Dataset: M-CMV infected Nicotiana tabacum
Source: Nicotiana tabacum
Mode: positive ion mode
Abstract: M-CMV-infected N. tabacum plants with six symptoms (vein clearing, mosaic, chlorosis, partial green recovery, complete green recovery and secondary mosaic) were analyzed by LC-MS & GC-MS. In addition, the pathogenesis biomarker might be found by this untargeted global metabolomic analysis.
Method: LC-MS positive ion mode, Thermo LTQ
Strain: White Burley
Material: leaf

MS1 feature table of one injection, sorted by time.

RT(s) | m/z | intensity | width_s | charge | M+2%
296 | 815.6 | 1.8e4 | 10 | - | -
296 | 101.0 | 1.2e4 | 13 | - | -
296 | 303.4 | 6.8e4 | 5 | - | -
296 | 684.5 | 1.3e4 | 9 | - | -
296 | 479.4 | 1.3e4 | 3 | - | -
297 | 313.3 | 4.2e4 | 3 | - | -
297 | 506.8 | 2.3e4 | 6 | - | -
297 | 474.5 | 2.2e4 | 4 | - | -
297 | 762.5 | 2.0e4 | 4 | - | -
297 | 838.0 | 1.2e4 | 3 | - | -
297 | 778.4 | 6.6e4 | 1 | - | -
297 | 779.4 | 6.5e4 | 3 | - | -
297 | 418.3 | 5.6e4 | 3 | 1 | -
297 | 773.7 | 4.3e4 | 2 | - | -
297 | 213.1 | 3.3e4 | 3 | - | -
297 | 446.3 | 3.2e4 | 2 | - | -
297 | 432.2 | 3.0e4 | 3 | 1 | -
297 | 549.0 | 2.7e4 | 2 | - | -
297 | 811.3 | 2.2e4 | 3 | - | -
297 | 773.0 | 2.1e4 | 3 | - | -
297 | 521.9 | 1.9e4 | 3 | - | -
297 | 810.5 | 1.8e4 | 3 | - | -
297 | 681.9 | 1.8e4 | 3 | - | -
297 | 450.4 | 1.8e4 | 3 | - | -
297 | 747.8 | 1.5e4 | 4 | - | -
297 | 475.4 | 1.3e4 | 2 | - | -
297 | 683.7 | 1.2e4 | 6 | - | -
297 | 739.5 | 5.2e4 | 3 | 1 | -
297 | 687.4 | 4.0e4 | 3 | 1 | -
297 | 395.5 | 2.5e4 | 4 | - | -
297 | 247.2 | 2.2e4 | 4 | - | -
297 | 375.3 | 2.1e4 | 6 | - | -
297 | 425.3 | 1.7e4 | 3 | - | -
297 | 859.9 | 1.6e4 | 7 | - | -
297 | 685.7 | 1.5e4 | 8 | - | -
297 | 417.1 | 1.4e4 | 3 | - | -
297 | 742.8 | 1.3e4 | 3 | 1 | -
298 | 686.4 | 5.2e4 | 3 | - | -
298 | 691.5 | 4.3e4 | 2 | 1 | -
298 | 277.3 | 4.2e4 | 2 | - | -
298 | 372.2 | 4.1e4 | 3 | - | -
298 | 396.3 | 3.6e4 | 3 | - | -
298 | 373.3 | 2.8e4 | 2 | - | -
298 | 368.3 | 2.6e4 | 2 | - | -
298 | 813.7 | 2.4e4 | 7 | - | -
298 | 543.4 | 2.2e4 | 11 | - | -
298 | 554.5 | 2.1e4 | 1 | - | -
298 | 455.4 | 1.9e4 | 4 | - | -
298 | 370.2 | 1.8e4 | 5 | - | -
298 | 367.8 | 1.6e4 | 3 | - | -
298 | 670.5 | 1.5e4 | 5 | - | -
298 | 730.8 | 1.4e4 | 3 | - | -
298 | 594.5 | 1.4e4 | 2 | - | -
298 | 527.6 | 1.4e4 | 7 | - | -
298 | 645.5 | 1.3e4 | 8 | - | -
298 | 804.5 | 1.3e4 | 5 | - | -
298 | 907.8 | 1.2e4 | 5 | - | -
298 | 932.8 | 1.2e4 | 4 | - | -
298 | 542.1 | 5.6e4 | 2 | - | -
298 | 547.4 | 5.5e4 | 3 | - | -
298 | 521.2 | 2.4e4 | 6 | - | -
298 | 600.6 | 1.9e4 | 5 | - | -
298 | 615.5 | 1.7e4 | 14 | 1 | -
298 | 857.9 | 1.6e4 | 5 | - | -
298 | 874.3 | 1.4e4 | 2 | - | -
299 | 583.4 | 2.4e4 | 2 | 1 | -
299 | 538.2 | 1.6e4 | 4 | - | -
299 | 910.7 | 1.2e4 | 7 | - | -
299 | 569.5 | 5.2e4 | 2 | 1 | -
299 | 346.4 | 4.6e4 | 5 | - | -
299 | 564.2 | 3.0e4 | 2 | 1 | -
300 | 235.1 | 5.2e4 | 2 | - | -
300 | 919.8 | 4.0e4 | 2 | 1 | -
300 | 501.6 | 3.4e4 | 3 | - | -
300 | 311.4 | 2.8e4 | 3 | - | -
300 | 300.3 | 2.2e4 | 4 | - | -
300 | 242.3 | 1.7e4 | 8 | - | -
300 | 719.6 | 1.4e4 | 10 | - | -
300 | 312.1 | 4.9e4 | 2 | - | -
300 | 350.3 | 2.6e4 | 6 | - | -
300 | 612.4 | 2.6e4 | 2 | - | -
300 | 484.9 | 2.3e4 | 4 | - | -
300 | 887.8 | 2.0e4 | 4 | - | -
300 | 883.8 | 1.9e4 | 5 | - | -
300 | 358.3 | 1.8e4 | 7 | - | -
300 | 619.6 | 1.3e4 | 4 | - | -
300 | 921.9 | 1.3e4 | 3 | - | -
300 | 392.3 | 1.2e4 | 10 | - | -
301 | 525.4 | 5.0e4 | 4 | 1 | -
301 | 996.0 | 2.9e4 | 1 | - | -
301 | 299.4 | 2.6e4 | 3 | - | -
301 | 996.6 | 2.2e4 | 4 | 1 | -
301 | 885.3 | 2.2e4 | 2 | - | -
301 | 611.5 | 1.7e4 | 4 | - | -
301 | 835.7 | 1.5e4 | 12 | 1 | -
301 | 655.4 | 1.4e4 | 4 | - | -
301 | 268.2 | 1.3e4 | 11 | - | -
301 | 491.5 | 1.3e4 | 10 | - | -
301 | 331.4 | 4.8e4 | 2 | - | -
301 | 904.2 | 4.2e4 | 4 | - | -
301 | 520.0 | 3.8e4 | 4 | - | -
301 | 237.2 | 2.2e4 | 8 | - | -
301 | 456.2 | 2.0e4 | 2 | - | -
301 | 457.4 | 1.4e4 | 9 | - | -
302 | 266.1 | 5.5e4 | 2 | - | -
302 | 271.3 | 4.3e4 | 2 | - | -
302 | 812.7 | 3.8e4 | 16 | - | -
302 | 815.7 | 2.9e4 | 3 | - | -
302 | 273.3 | 2.1e4 | 3 | - | -
302 | 521.5 | 1.7e4 | 7 | - | -
302 | 369.4 | 1.6e4 | 8 | - | -
302 | 669.6 | 2.9e4 | 3 | 1 | -
302 | 249.2 | 2.1e4 | 3 | - | -
302 | 721.6 | 1.9e4 | 3 | - | -
302 | 715.9 | 1.8e4 | 6 | - | -
302 | 739.8 | 1.4e4 | 3 | - | -
302 | 325.3 | 1.2e4 | 4 | - | -
302 | 355.5 | 4.5e4 | 4 | - | -
302 | 251.2 | 3.3e4 | 5 | - | -
302 | 409.4 | 3.3e4 | 2 | - | -
302 | 664.1 | 3.0e4 | 2 | - | -
302 | 413.4 | 2.3e4 | 25 | - | -
302 | 759.3 | 2.0e4 | 3 | - | -
302 | 403.6 | 1.9e4 | 4 | - | -
302 | 826.2 | 1.9e4 | 3 | - | -
302 | 384.4 | 1.7e4 | 3 | - | -
302 | 385.4 | 1.5e4 | 10 | - | -
302 | 419.4 | 1.5e4 | 3 | - | -
302 | 722.7 | 1.4e4 | 3 | - | -
302 | 781.7 | 1.3e4 | 8 | - | -
302 | 933.4 | 1.3e4 | 5 | - | -
302 | 901.9 | 1.2e4 | 4 | - | -
302 | 264.2 | 1.2e4 | 9 | - | -
302 | 701.6 | 1.2e4 | 3 | - | -
303 | 272.3 | 3.6e4 | 4 | - | -
303 | 327.2 | 3.2e4 | 8 | - | -
303 | 711.5 | 2.9e4 | 1 | 1 | -
303 | 360.4 | 2.5e4 | 7 | - | -
303 | 314.3 | 2.3e4 | 3 | - | -
303 | 352.2 | 2.2e4 | 4 | - | -
303 | 654.7 | 1.4e4 | 5 | - | -
303 | 672.1 | 1.3e4 | 4 | - | -
303 | 483.4 | 4.4e4 | 2 | 1 | -
303 | 335.3 | 2.5e4 | 4 | 1 | -
303 | 478.5 | 2.1e4 | 2 | 1 | -
303 | 941.4 | 2.0e4 | 5 | - | -
303 | 853.8 | 1.9e4 | 7 | - | -
303 | 466.3 | 1.7e4 | 5 | - | -
304 | 432.1 | 6.6e4 | 2 | - | -
304 | 638.3 | 5.8e4 | 2 | - | -
304 | 295.4 | 4.1e4 | 3 | - | -
304 | 643.6 | 4.0e4 | 3 | 1 | -
304 | 309.3 | 3.0e4 | 8 | - | -
304 | 374.4 | 2.5e4 | 3 | - | -
304 | 438.5 | 2.0e4 | 1 | - | -
304 | 877.7 | 1.3e4 | 5 | - | -
304 | 298.4 | 6.3e4 | 2 | - | -
304 | 257.3 | 5.8e4 | 2 | - | -
304 | 643.4 | 3.4e4 | 5 | 1 | -
304 | 467.4 | 1.5e4 | 2 | - | -
305 | 274.6 | 3.8e4 | 2 | - | -
305 | 603.5 | 2.9e4 | 3 | - | -
305 | 598.3 | 2.8e4 | 3 | - | -
305 | 397.3 | 1.2e4 | 10 | - | -
305 | 297.1 | 4.3e4 | 3 | - | -
305 | 627.3 | 3.1e4 | 1 | - | -
305 | 659.7 | 2.7e4 | 3 | - | -
305 | 446.0 | 2.6e4 | 2 | - | -
305 | 250.1 | 2.5e4 | 2 | - | -
305 | 307.2 | 1.7e4 | 7 | - | -
305 | 699.6 | 1.4e4 | 6 | 1 | -
305 | 681.5 | 1.4e4 | 7 | - | -
305 | 601.4 | 1.4e4 | 11 | - | -
305 | 682.5 | 1.3e4 | 2 | - | -
305 | 738.0 | 1.2e4 | 3 | - | -
306 | 502.2 | 3.0e4 | 4 | - | -
306 | 840.8 | 2.4e4 | 2 | - | -
306 | 687.4 | 1.8e4 | 4 | - | -
306 | 860.7 | 1.8e4 | 6 | - | -
306 | 402.3 | 1.4e4 | 10 | - | -
306 | 839.7 | 1.2e4 | 8 | - | -
306 | 381.3 | 5.1e4 | 3 | 1 | -
306 | 359.3 | 4.8e4 | 2 | - | -
306 | 344.4 | 4.0e4 | 5 | - | -
306 | 376.4 | 1.8e4 | 6 | - | -
306 | 366.4 | 1.4e4 | 10 | - | -
306 | 742.7 | 1.3e4 | 3 | - | -
306 | 429.4 | 1.3e4 | 3 | - | -
306 | 380.4 | 1.2e4 | 7 | - | -
306 | 710.1 | 5.5e4 | 3 | 1 | 23
306 | 917.6 | 2.5e4 | 2 | - | -
306 | 258.2 | 1.9e4 | 15 | - | -
306 | 320.3 | 1.8e4 | 6 | - | -
306 | 527.6 | 1.7e4 | 2 | - | -
306 | 728.4 | 1.6e4 | 3 | - | -
306 | 797.5 | 1.5e4 | 8 | - | -
306 | 567.4 | 1.4e4 | 3 | - | -
307 | 254.2 | 3.5e4 | 2 | - | -
307 | 615.8 | 3.0e4 | 8 | - | -
307 | 739.6 | 2.1e4 | 3 | 1 | -
